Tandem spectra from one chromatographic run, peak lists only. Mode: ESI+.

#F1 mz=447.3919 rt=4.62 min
{"data": [
  {"mz": 447.394, "intensity": 1.000},
  {"mz": 222.189, "intensity": 0.338},
  {"mz": 386.273, "intensity": 0.216},
  {"mz": 279.057, "intensity": 0.207},
  {"mz": 266.080, "intensity": 0.201},
  {"mz": 430.393, "intensity": 0.195},
  {"mz": 275.084, "intensity": 0.189},
  {"mz": 425.178, "intensity": 0.187},
  {"mz": 114.126, "intensity": 0.184},
  {"mz": 224.196, "intensity": 0.184},
  {"mz": 309.133, "intensity": 0.184},
  {"mz": 144.115, "intensity": 0.181},
  {"mz": 293.117, "intensity": 0.181},
  {"mz": 185.130, "intensity": 0.169},
  {"mz": 329.158, "intensity": 0.163},
  {"mz": 222.047, "intensity": 0.160},
  {"mz": 142.087, "intensity": 0.157},
  {"mz": 329.107, "intensity": 0.157}
]}

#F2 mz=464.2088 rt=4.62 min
{"data": [
  {"mz": 388.211, "intensity": 1.000},
  {"mz": 423.176, "intensity": 0.528},
  {"mz": 420.220, "intensity": 0.437},
  {"mz": 464.208, "intensity": 0.400},
  {"mz": 342.203, "intensity": 0.328},
  {"mz": 344.212, "intensity": 0.279},
  {"mz": 441.184, "intensity": 0.269},
  {"mz": 364.283, "intensity": 0.242},
  {"mz": 309.175, "intensity": 0.220},
  {"mz": 135.082, "intensity": 0.207},
  {"mz": 157.078, "intensity": 0.175},
  {"mz": 398.128, "intensity": 0.175},
  {"mz": 399.181, "intensity": 0.170},
  {"mz": 449.110, "intensity": 0.170},
  {"mz": 281.046, "intensity": 0.168},
  {"mz": 300.192, "intensity": 0.168},
  {"mz": 445.310, "intensity": 0.165},
  {"mz": 447.325, "intensity": 0.165}
]}

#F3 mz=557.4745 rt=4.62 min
{"data": [
  {"mz": 557.478, "intensity": 1.000},
  {"mz": 515.465, "intensity": 0.300},
  {"mz": 353.187, "intensity": 0.106},
  {"mz": 132.106, "intensity": 0.100},
  {"mz": 251.028, "intensity": 0.100},
  {"mz": 516.451, "intensity": 0.097},
  {"mz": 192.000, "intensity": 0.093},
  {"mz": 472.247, "intensity": 0.093},
  {"mz": 527.229, "intensity": 0.093},
  {"mz": 266.190, "intensity": 0.091},
  {"mz": 414.174, "intensity": 0.090},
  {"mz": 216.106, "intensity": 0.088},
  {"mz": 256.131, "intensity": 0.088},
  {"mz": 481.211, "intensity": 0.088},
  {"mz": 514.480, "intensity": 0.088},
  {"mz": 426.254, "intensity": 0.084},
  {"mz": 515.536, "intensity": 0.084},
  {"mz": 374.323, "intensity": 0.082}
]}

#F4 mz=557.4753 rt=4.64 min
{"data": [
  {"mz": 557.476, "intensity": 1.000},
  {"mz": 515.468, "intensity": 0.219},
  {"mz": 516.470, "intensity": 0.205},
  {"mz": 555.343, "intensity": 0.200},
  {"mz": 395.896, "intensity": 0.100},
  {"mz": 249.209, "intensity": 0.098},
  {"mz": 360.232, "intensity": 0.098},
  {"mz": 509.926, "intensity": 0.098},
  {"mz": 211.109, "intensity": 0.096},
  {"mz": 343.910, "intensity": 0.094},
  {"mz": 153.056, "intensity": 0.091},
  {"mz": 279.094, "intensity": 0.091},
  {"mz": 113.093, "intensity": 0.090},
  {"mz": 114.104, "intensity": 0.090},
  {"mz": 129.056, "intensity": 0.088},
  {"mz": 418.206, "intensity": 0.088},
  {"mz": 229.143, "intensity": 0.087},
  {"mz": 325.270, "intensity": 0.087}
]}

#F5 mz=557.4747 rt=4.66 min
{"data": [
  {"mz": 557.477, "intensity": 1.000},
  {"mz": 555.357, "intensity": 0.631},
  {"mz": 538.360, "intensity": 0.355},
  {"mz": 515.465, "intensity": 0.256},
  {"mz": 339.214, "intensity": 0.253},
  {"mz": 511.253, "intensity": 0.230},
  {"mz": 272.182, "intensity": 0.202},
  {"mz": 350.109, "intensity": 0.193},
  {"mz": 440.143, "intensity": 0.193},
  {"mz": 227.075, "intensity": 0.190},
  {"mz": 354.925, "intensity": 0.190},
  {"mz": 410.175, "intensity": 0.188},
  {"mz": 445.188, "intensity": 0.182},
  {"mz": 484.777, "intensity": 0.179},
  {"mz": 445.098, "intensity": 0.176},
  {"mz": 105.069, "intensity": 0.173},
  {"mz": 199.108, "intensity": 0.170},
  {"mz": 447.909, "intensity": 0.168}
]}

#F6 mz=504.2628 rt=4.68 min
{"data": [
  {"mz": 504.262, "intensity": 1.000},
  {"mz": 502.234, "intensity": 0.090},
  {"mz": 468.247, "intensity": 0.081},
  {"mz": 391.170, "intensity": 0.071},
  {"mz": 501.247, "intensity": 0.070},
  {"mz": 487.268, "intensity": 0.068},
  {"mz": 479.250, "intensity": 0.065},
  {"mz": 486.262, "intensity": 0.062},
  {"mz": 201.149, "intensity": 0.061},
  {"mz": 283.035, "intensity": 0.061},
  {"mz": 443.213, "intensity": 0.061},
  {"mz": 347.177, "intensity": 0.060},
  {"mz": 166.091, "intensity": 0.057},
  {"mz": 434.300, "intensity": 0.057},
  {"mz": 262.064, "intensity": 0.056},
  {"mz": 441.380, "intensity": 0.056},
  {"mz": 446.386, "intensity": 0.055},
  {"mz": 471.163, "intensity": 0.055}
]}

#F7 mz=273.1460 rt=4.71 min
{"data": [
  {"mz": 244.129, "intensity": 1.000},
  {"mz": 107.088, "intensity": 0.751},
  {"mz": 127.098, "intensity": 0.611},
  {"mz": 253.138, "intensity": 0.597},
  {"mz": 235.124, "intensity": 0.557},
  {"mz": 95.090, "intensity": 0.547},
  {"mz": 231.137, "intensity": 0.525},
  {"mz": 186.142, "intensity": 0.511},
  {"mz": 192.940, "intensity": 0.489},
  {"mz": 121.096, "intensity": 0.480},
  {"mz": 197.167, "intensity": 0.475},
  {"mz": 271.195, "intensity": 0.466},
  {"mz": 113.991, "intensity": 0.412},
  {"mz": 213.170, "intensity": 0.380},
  {"mz": 160.069, "intensity": 0.357},
  {"mz": 105.072, "intensity": 0.353},
  {"mz": 226.116, "intensity": 0.353},
  {"mz": 180.125, "intensity": 0.344}
]}

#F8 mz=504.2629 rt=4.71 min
{"data": [
  {"mz": 504.263, "intensity": 1.000},
  {"mz": 486.265, "intensity": 0.110},
  {"mz": 145.099, "intensity": 0.107},
  {"mz": 222.121, "intensity": 0.107},
  {"mz": 502.236, "intensity": 0.107},
  {"mz": 280.149, "intensity": 0.100},
  {"mz": 195.115, "intensity": 0.095},
  {"mz": 211.144, "intensity": 0.095},
  {"mz": 330.658, "intensity": 0.094},
  {"mz": 419.261, "intensity": 0.094},
  {"mz": 175.099, "intensity": 0.092},
  {"mz": 187.077, "intensity": 0.091},
  {"mz": 184.124, "intensity": 0.089},
  {"mz": 249.081, "intensity": 0.089},
  {"mz": 442.254, "intensity": 0.088},
  {"mz": 114.134, "intensity": 0.086},
  {"mz": 131.083, "intensity": 0.086},
  {"mz": 136.042, "intensity": 0.086}
]}

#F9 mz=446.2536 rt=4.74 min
{"data": [
  {"mz": 446.251, "intensity": 1.000},
  {"mz": 319.161, "intensity": 0.193},
  {"mz": 273.072, "intensity": 0.157},
  {"mz": 181.099, "intensity": 0.129},
  {"mz": 332.231, "intensity": 0.122},
  {"mz": 151.090, "intensity": 0.120},
  {"mz": 334.025, "intensity": 0.115},
  {"mz": 355.207, "intensity": 0.112},
  {"mz": 367.170, "intensity": 0.112},
  {"mz": 392.656, "intensity": 0.106},
  {"mz": 131.095, "intensity": 0.105},
  {"mz": 151.068, "intensity": 0.105},
  {"mz": 227.177, "intensity": 0.105},
  {"mz": 262.976, "intensity": 0.105},
  {"mz": 167.100, "intensity": 0.099},
  {"mz": 261.076, "intensity": 0.098},
  {"mz": 158.082, "intensity": 0.096},
  {"mz": 367.120, "intensity": 0.096}
]}

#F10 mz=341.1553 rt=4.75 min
{"data": [
  {"mz": 341.158, "intensity": 1.000},
  {"mz": 166.158, "intensity": 0.293},
  {"mz": 188.913, "intensity": 0.280},
  {"mz": 223.094, "intensity": 0.280},
  {"mz": 190.017, "intensity": 0.248},
  {"mz": 224.098, "intensity": 0.228},
  {"mz": 222.213, "intensity": 0.212},
  {"mz": 214.926, "intensity": 0.203},
  {"mz": 106.067, "intensity": 0.199},
  {"mz": 135.082, "intensity": 0.199},
  {"mz": 150.062, "intensity": 0.199},
  {"mz": 157.955, "intensity": 0.196},
  {"mz": 132.099, "intensity": 0.193},
  {"mz": 164.073, "intensity": 0.193},
  {"mz": 227.083, "intensity": 0.193},
  {"mz": 293.148, "intensity": 0.193},
  {"mz": 301.908, "intensity": 0.190},
  {"mz": 277.183, "intensity": 0.187}
]}

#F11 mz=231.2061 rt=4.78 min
{"data": [
  {"mz": 231.207, "intensity": 1.000},
  {"mz": 222.185, "intensity": 0.230},
  {"mz": 222.217, "intensity": 0.189},
  {"mz": 181.978, "intensity": 0.171},
  {"mz": 209.201, "intensity": 0.164},
  {"mz": 132.130, "intensity": 0.159},
  {"mz": 219.003, "intensity": 0.150},
  {"mz": 119.064, "intensity": 0.147},
  {"mz": 166.027, "intensity": 0.147},
  {"mz": 124.044, "intensity": 0.145},
  {"mz": 176.942, "intensity": 0.143},
  {"mz": 183.019, "intensity": 0.143},
  {"mz": 208.187, "intensity": 0.143},
  {"mz": 119.079, "intensity": 0.141},
  {"mz": 143.993, "intensity": 0.141},
  {"mz": 168.056, "intensity": 0.141},
  {"mz": 136.990, "intensity": 0.138},
  {"mz": 121.978, "intensity": 0.131}
]}

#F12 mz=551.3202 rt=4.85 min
{"data": [
  {"mz": 551.324, "intensity": 1.000},
  {"mz": 432.251, "intensity": 0.337},
  {"mz": 474.274, "intensity": 0.300},
  {"mz": 175.057, "intensity": 0.199},
  {"mz": 232.193, "intensity": 0.192},
  {"mz": 431.276, "intensity": 0.190},
  {"mz": 433.492, "intensity": 0.176},
  {"mz": 373.120, "intensity": 0.162},
  {"mz": 331.173, "intensity": 0.150},
  {"mz": 407.178, "intensity": 0.150},
  {"mz": 491.319, "intensity": 0.150},
  {"mz": 239.085, "intensity": 0.143},
  {"mz": 263.923, "intensity": 0.143},
  {"mz": 433.244, "intensity": 0.143},
  {"mz": 496.171, "intensity": 0.143},
  {"mz": 261.153, "intensity": 0.141},
  {"mz": 282.085, "intensity": 0.141},
  {"mz": 418.264, "intensity": 0.141}
]}

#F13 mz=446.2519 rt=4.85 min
{"data": [
  {"mz": 446.258, "intensity": 1.000},
  {"mz": 100.021, "intensity": 0.223},
  {"mz": 290.212, "intensity": 0.223},
  {"mz": 109.102, "intensity": 0.216},
  {"mz": 240.935, "intensity": 0.216},
  {"mz": 350.203, "intensity": 0.213},
  {"mz": 313.107, "intensity": 0.207},
  {"mz": 369.151, "intensity": 0.207},
  {"mz": 327.017, "intensity": 0.200},
  {"mz": 428.205, "intensity": 0.200},
  {"mz": 299.011, "intensity": 0.197},
  {"mz": 414.775, "intensity": 0.190},
  {"mz": 153.054, "intensity": 0.187},
  {"mz": 231.045, "intensity": 0.187},
  {"mz": 175.142, "intensity": 0.184},
  {"mz": 257.123, "intensity": 0.184},
  {"mz": 352.232, "intensity": 0.184},
  {"mz": 116.045, "intensity": 0.180}
]}

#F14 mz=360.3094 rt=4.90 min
{"data": [
  {"mz": 296.295, "intensity": 1.000},
  {"mz": 297.298, "intensity": 0.273},
  {"mz": 278.284, "intensity": 0.184},
  {"mz": 314.305, "intensity": 0.104},
  {"mz": 342.291, "intensity": 0.092},
  {"mz": 239.097, "intensity": 0.068},
  {"mz": 255.144, "intensity": 0.066},
  {"mz": 255.249, "intensity": 0.066},
  {"mz": 210.104, "intensity": 0.065},
  {"mz": 342.325, "intensity": 0.064},
  {"mz": 140.068, "intensity": 0.062},
  {"mz": 99.098, "intensity": 0.061},
  {"mz": 252.273, "intensity": 0.060},
  {"mz": 320.033, "intensity": 0.060},
  {"mz": 168.095, "intensity": 0.057},
  {"mz": 240.237, "intensity": 0.056},
  {"mz": 137.095, "intensity": 0.055},
  {"mz": 170.056, "intensity": 0.055}
]}

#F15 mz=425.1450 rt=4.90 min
{"data": [
  {"mz": 224.068, "intensity": 1.000},
  {"mz": 242.080, "intensity": 0.141},
  {"mz": 225.070, "intensity": 0.139},
  {"mz": 223.090, "intensity": 0.131},
  {"mz": 217.105, "intensity": 0.098},
  {"mz": 184.065, "intensity": 0.087},
  {"mz": 239.036, "intensity": 0.082},
  {"mz": 162.091, "intensity": 0.076},
  {"mz": 295.193, "intensity": 0.076},
  {"mz": 118.088, "intensity": 0.075},
  {"mz": 220.951, "intensity": 0.075},
  {"mz": 151.071, "intensity": 0.074},
  {"mz": 225.111, "intensity": 0.074},
  {"mz": 283.155, "intensity": 0.073},
  {"mz": 225.211, "intensity": 0.070},
  {"mz": 320.015, "intensity": 0.070},
  {"mz": 123.080, "intensity": 0.068},
  {"mz": 358.135, "intensity": 0.068}
]}

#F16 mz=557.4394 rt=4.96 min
{"data": [
  {"mz": 164.142, "intensity": 1.000},
  {"mz": 557.447, "intensity": 0.567},
  {"mz": 515.434, "intensity": 0.322},
  {"mz": 408.328, "intensity": 0.232},
  {"mz": 338.283, "intensity": 0.166},
  {"mz": 165.147, "intensity": 0.132},
  {"mz": 409.325, "intensity": 0.125},
  {"mz": 289.137, "intensity": 0.110},
  {"mz": 352.295, "intensity": 0.108},
  {"mz": 356.224, "intensity": 0.100},
  {"mz": 151.110, "intensity": 0.091},
  {"mz": 389.240, "intensity": 0.087},
  {"mz": 254.938, "intensity": 0.085},
  {"mz": 94.078, "intensity": 0.079},
  {"mz": 225.046, "intensity": 0.079},
  {"mz": 220.168, "intensity": 0.076},
  {"mz": 280.086, "intensity": 0.076},
  {"mz": 204.175, "intensity": 0.075}
]}

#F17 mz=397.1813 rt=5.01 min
{"data": [
  {"mz": 397.183, "intensity": 1.000},
  {"mz": 311.142, "intensity": 0.249},
  {"mz": 273.116, "intensity": 0.201},
  {"mz": 325.974, "intensity": 0.167},
  {"mz": 326.751, "intensity": 0.163},
  {"mz": 196.039, "intensity": 0.158},
  {"mz": 191.086, "intensity": 0.156},
  {"mz": 95.026, "intensity": 0.148},
  {"mz": 307.194, "intensity": 0.146},
  {"mz": 148.111, "intensity": 0.136},
  {"mz": 106.981, "intensity": 0.134},
  {"mz": 122.097, "intensity": 0.134},
  {"mz": 212.128, "intensity": 0.134},
  {"mz": 362.078, "intensity": 0.134},
  {"mz": 221.141, "intensity": 0.129},
  {"mz": 300.047, "intensity": 0.129},
  {"mz": 144.084, "intensity": 0.127},
  {"mz": 105.112, "intensity": 0.124}
]}

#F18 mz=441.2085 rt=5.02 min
{"data": [
  {"mz": 441.212, "intensity": 1.000},
  {"mz": 395.239, "intensity": 0.184},
  {"mz": 317.163, "intensity": 0.173},
  {"mz": 301.735, "intensity": 0.171},
  {"mz": 393.191, "intensity": 0.169},
  {"mz": 127.099, "intensity": 0.156},
  {"mz": 394.212, "intensity": 0.143},
  {"mz": 281.073, "intensity": 0.134},
  {"mz": 342.281, "intensity": 0.132},
  {"mz": 110.070, "intensity": 0.130},
  {"mz": 185.073, "intensity": 0.130},
  {"mz": 353.267, "intensity": 0.130},
  {"mz": 411.195, "intensity": 0.130},
  {"mz": 331.046, "intensity": 0.128},
  {"mz": 164.122, "intensity": 0.125},
  {"mz": 370.024, "intensity": 0.125},
  {"mz": 423.064, "intensity": 0.125},
  {"mz": 169.084, "intensity": 0.123}
]}

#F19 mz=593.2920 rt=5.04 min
{"data": [
  {"mz": 593.293, "intensity": 1.000},
  {"mz": 483.315, "intensity": 0.114},
  {"mz": 99.047, "intensity": 0.113},
  {"mz": 272.935, "intensity": 0.105},
  {"mz": 275.033, "intensity": 0.105},
  {"mz": 137.056, "intensity": 0.103},
  {"mz": 383.194, "intensity": 0.103},
  {"mz": 275.169, "intensity": 0.100},
  {"mz": 449.214, "intensity": 0.100},
  {"mz": 107.965, "intensity": 0.098},
  {"mz": 305.141, "intensity": 0.098},
  {"mz": 469.704, "intensity": 0.097},
  {"mz": 171.078, "intensity": 0.095},
  {"mz": 252.886, "intensity": 0.094},
  {"mz": 303.152, "intensity": 0.094},
  {"mz": 384.141, "intensity": 0.094},
  {"mz": 458.152, "intensity": 0.094},
  {"mz": 154.040, "intensity": 0.092}
]}

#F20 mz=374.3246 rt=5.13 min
{"data": [
  {"mz": 310.310, "intensity": 1.000},
  {"mz": 311.311, "intensity": 0.188},
  {"mz": 359.185, "intensity": 0.150},
  {"mz": 122.112, "intensity": 0.092},
  {"mz": 129.069, "intensity": 0.091},
  {"mz": 166.021, "intensity": 0.091},
  {"mz": 164.026, "intensity": 0.090},
  {"mz": 122.976, "intensity": 0.087},
  {"mz": 293.301, "intensity": 0.087},
  {"mz": 202.062, "intensity": 0.085},
  {"mz": 224.202, "intensity": 0.083},
  {"mz": 239.183, "intensity": 0.080},
  {"mz": 312.315, "intensity": 0.080},
  {"mz": 238.126, "intensity": 0.078},
  {"mz": 114.092, "intensity": 0.077},
  {"mz": 141.028, "intensity": 0.077},
  {"mz": 195.037, "intensity": 0.077},
  {"mz": 104.972, "intensity": 0.076}
]}

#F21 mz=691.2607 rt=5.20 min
{"data": [
  {"mz": 691.263, "intensity": 1.000},
  {"mz": 689.276, "intensity": 0.605},
  {"mz": 326.096, "intensity": 0.183},
  {"mz": 423.211, "intensity": 0.180},
  {"mz": 649.748, "intensity": 0.180},
  {"mz": 347.125, "intensity": 0.177},
  {"mz": 351.264, "intensity": 0.175},
  {"mz": 561.700, "intensity": 0.175},
  {"mz": 590.884, "intensity": 0.175},
  {"mz": 215.101, "intensity": 0.169},
  {"mz": 689.397, "intensity": 0.169},
  {"mz": 256.867, "intensity": 0.166},
  {"mz": 513.177, "intensity": 0.166},
  {"mz": 277.919, "intensity": 0.163},
  {"mz": 305.174, "intensity": 0.163},
  {"mz": 313.213, "intensity": 0.163},
  {"mz": 325.116, "intensity": 0.163},
  {"mz": 544.189, "intensity": 0.163}
]}

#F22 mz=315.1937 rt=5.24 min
{"data": [
  {"mz": 133.101, "intensity": 1.000},
  {"mz": 105.070, "intensity": 0.634},
  {"mz": 119.087, "intensity": 0.543},
  {"mz": 145.103, "intensity": 0.410},
  {"mz": 91.056, "intensity": 0.329},
  {"mz": 125.062, "intensity": 0.324},
  {"mz": 175.074, "intensity": 0.269},
  {"mz": 147.043, "intensity": 0.266},
  {"mz": 139.074, "intensity": 0.264},
  {"mz": 189.093, "intensity": 0.256},
  {"mz": 147.117, "intensity": 0.251},
  {"mz": 108.090, "intensity": 0.232},
  {"mz": 129.071, "intensity": 0.222},
  {"mz": 144.092, "intensity": 0.222},
  {"mz": 139.037, "intensity": 0.217},
  {"mz": 115.037, "intensity": 0.212},
  {"mz": 208.129, "intensity": 0.209},
  {"mz": 131.086, "intensity": 0.206}
]}

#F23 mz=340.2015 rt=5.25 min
{"data": [
  {"mz": 130.086, "intensity": 1.000},
  {"mz": 117.076, "intensity": 0.177},
  {"mz": 237.972, "intensity": 0.177},
  {"mz": 160.088, "intensity": 0.167},
  {"mz": 149.127, "intensity": 0.160},
  {"mz": 128.072, "intensity": 0.153},
  {"mz": 124.082, "intensity": 0.148},
  {"mz": 133.032, "intensity": 0.148},
  {"mz": 143.085, "intensity": 0.146},
  {"mz": 195.118, "intensity": 0.146},
  {"mz": 242.925, "intensity": 0.146},
  {"mz": 188.932, "intensity": 0.143},
  {"mz": 193.124, "intensity": 0.143},
  {"mz": 143.054, "intensity": 0.141},
  {"mz": 237.858, "intensity": 0.141},
  {"mz": 108.079, "intensity": 0.136},
  {"mz": 221.093, "intensity": 0.136},
  {"mz": 253.107, "intensity": 0.136}
]}

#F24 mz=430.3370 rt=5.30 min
{"data": [
  {"mz": 328.284, "intensity": 1.000},
  {"mz": 345.313, "intensity": 0.670},
  {"mz": 118.087, "intensity": 0.512},
  {"mz": 329.284, "intensity": 0.325},
  {"mz": 269.254, "intensity": 0.172},
  {"mz": 346.314, "intensity": 0.149},
  {"mz": 330.297, "intensity": 0.144},
  {"mz": 140.068, "intensity": 0.130},
  {"mz": 327.302, "intensity": 0.125},
  {"mz": 210.153, "intensity": 0.122},
  {"mz": 240.105, "intensity": 0.114},
  {"mz": 145.101, "intensity": 0.109},
  {"mz": 161.092, "intensity": 0.109},
  {"mz": 149.023, "intensity": 0.106},
  {"mz": 328.164, "intensity": 0.106},
  {"mz": 174.126, "intensity": 0.104},
  {"mz": 170.063, "intensity": 0.102},
  {"mz": 212.206, "intensity": 0.102}
]}

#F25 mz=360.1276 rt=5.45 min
{"data": [
  {"mz": 164.026, "intensity": 1.000},
  {"mz": 166.023, "intensity": 0.372},
  {"mz": 254.118, "intensity": 0.248},
  {"mz": 165.027, "intensity": 0.186},
  {"mz": 245.107, "intensity": 0.179},
  {"mz": 330.281, "intensity": 0.149},
  {"mz": 337.171, "intensity": 0.142},
  {"mz": 319.168, "intensity": 0.136},
  {"mz": 184.099, "intensity": 0.123},
  {"mz": 263.097, "intensity": 0.122},
  {"mz": 246.110, "intensity": 0.111},
  {"mz": 181.028, "intensity": 0.099},
  {"mz": 272.104, "intensity": 0.090},
  {"mz": 205.038, "intensity": 0.086},
  {"mz": 191.094, "intensity": 0.083},
  {"mz": 142.049, "intensity": 0.082},
  {"mz": 105.071, "intensity": 0.081},
  {"mz": 160.028, "intensity": 0.081}
]}

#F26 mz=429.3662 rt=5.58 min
{"data": [
  {"mz": 158.080, "intensity": 1.000},
  {"mz": 429.369, "intensity": 0.858},
  {"mz": 116.071, "intensity": 0.631},
  {"mz": 370.295, "intensity": 0.534},
  {"mz": 352.283, "intensity": 0.366},
  {"mz": 341.134, "intensity": 0.211},
  {"mz": 237.224, "intensity": 0.183},
  {"mz": 332.140, "intensity": 0.178},
  {"mz": 135.118, "intensity": 0.175},
  {"mz": 253.060, "intensity": 0.175},
  {"mz": 95.088, "intensity": 0.170},
  {"mz": 369.684, "intensity": 0.167},
  {"mz": 257.116, "intensity": 0.165},
  {"mz": 137.135, "intensity": 0.162},
  {"mz": 191.045, "intensity": 0.162},
  {"mz": 397.351, "intensity": 0.162},
  {"mz": 155.062, "intensity": 0.157},
  {"mz": 160.078, "intensity": 0.157}
]}

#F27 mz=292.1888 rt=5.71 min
{"data": [
  {"mz": 164.105, "intensity": 1.000},
  {"mz": 178.119, "intensity": 0.460},
  {"mz": 110.062, "intensity": 0.450},
  {"mz": 122.061, "intensity": 0.416},
  {"mz": 121.102, "intensity": 0.373},
  {"mz": 136.076, "intensity": 0.349},
  {"mz": 246.188, "intensity": 0.339},
  {"mz": 95.100, "intensity": 0.282},
  {"mz": 244.175, "intensity": 0.275},
  {"mz": 105.068, "intensity": 0.269},
  {"mz": 138.055, "intensity": 0.258},
  {"mz": 154.046, "intensity": 0.242},
  {"mz": 176.106, "intensity": 0.242},
  {"mz": 202.096, "intensity": 0.238},
  {"mz": 96.995, "intensity": 0.228},
  {"mz": 171.052, "intensity": 0.228},
  {"mz": 108.047, "intensity": 0.225},
  {"mz": 109.101, "intensity": 0.218}
]}

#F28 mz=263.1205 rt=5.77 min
{"data": [
  {"mz": 261.130, "intensity": 1.000},
  {"mz": 131.000, "intensity": 0.476},
  {"mz": 156.035, "intensity": 0.358},
  {"mz": 149.010, "intensity": 0.176},
  {"mz": 139.041, "intensity": 0.137},
  {"mz": 156.077, "intensity": 0.122},
  {"mz": 133.106, "intensity": 0.118},
  {"mz": 261.185, "intensity": 0.118},
  {"mz": 227.159, "intensity": 0.113},
  {"mz": 252.934, "intensity": 0.113},
  {"mz": 119.087, "intensity": 0.111},
  {"mz": 145.101, "intensity": 0.110},
  {"mz": 107.086, "intensity": 0.108},
  {"mz": 121.103, "intensity": 0.108},
  {"mz": 95.088, "intensity": 0.104},
  {"mz": 175.964, "intensity": 0.104},
  {"mz": 190.067, "intensity": 0.104},
  {"mz": 100.991, "intensity": 0.103}
]}

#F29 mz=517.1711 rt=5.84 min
{"data": [
  {"mz": 184.073, "intensity": 1.000},
  {"mz": 517.177, "intensity": 0.646},
  {"mz": 429.263, "intensity": 0.523},
  {"mz": 104.107, "intensity": 0.448},
  {"mz": 430.266, "intensity": 0.135},
  {"mz": 335.270, "intensity": 0.120},
  {"mz": 185.075, "intensity": 0.106},
  {"mz": 413.275, "intensity": 0.103},
  {"mz": 125.000, "intensity": 0.093},
  {"mz": 431.271, "intensity": 0.064},
  {"mz": 197.133, "intensity": 0.062},
  {"mz": 399.198, "intensity": 0.060},
  {"mz": 507.338, "intensity": 0.059},
  {"mz": 515.400, "intensity": 0.059},
  {"mz": 122.071, "intensity": 0.059},
  {"mz": 168.082, "intensity": 0.059},
  {"mz": 240.102, "intensity": 0.057},
  {"mz": 323.282, "intensity": 0.057}
]}

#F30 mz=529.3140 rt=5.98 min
{"data": [
  {"mz": 231.101, "intensity": 1.000},
  {"mz": 189.090, "intensity": 0.409},
  {"mz": 247.136, "intensity": 0.401},
  {"mz": 205.158, "intensity": 0.360},
  {"mz": 219.099, "intensity": 0.357},
  {"mz": 177.090, "intensity": 0.327},
  {"mz": 121.099, "intensity": 0.300},
  {"mz": 161.129, "intensity": 0.289},
  {"mz": 187.149, "intensity": 0.280},
  {"mz": 205.120, "intensity": 0.278},
  {"mz": 527.367, "intensity": 0.275},
  {"mz": 119.082, "intensity": 0.258},
  {"mz": 175.149, "intensity": 0.256},
  {"mz": 233.116, "intensity": 0.256},
  {"mz": 131.081, "intensity": 0.228},
  {"mz": 201.092, "intensity": 0.223},
  {"mz": 201.163, "intensity": 0.223},
  {"mz": 165.125, "intensity": 0.212}
]}

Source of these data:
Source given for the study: Scleractinia
Acquired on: maXis
Study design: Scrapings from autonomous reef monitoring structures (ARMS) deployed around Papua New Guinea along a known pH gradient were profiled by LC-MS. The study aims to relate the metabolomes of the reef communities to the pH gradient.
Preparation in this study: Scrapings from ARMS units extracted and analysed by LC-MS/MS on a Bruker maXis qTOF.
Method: maXis qTOF LC-MS
Material: ARMS unit scrapings
Setting: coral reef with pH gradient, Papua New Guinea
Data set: Papua New Guinea pH gradient ARMS
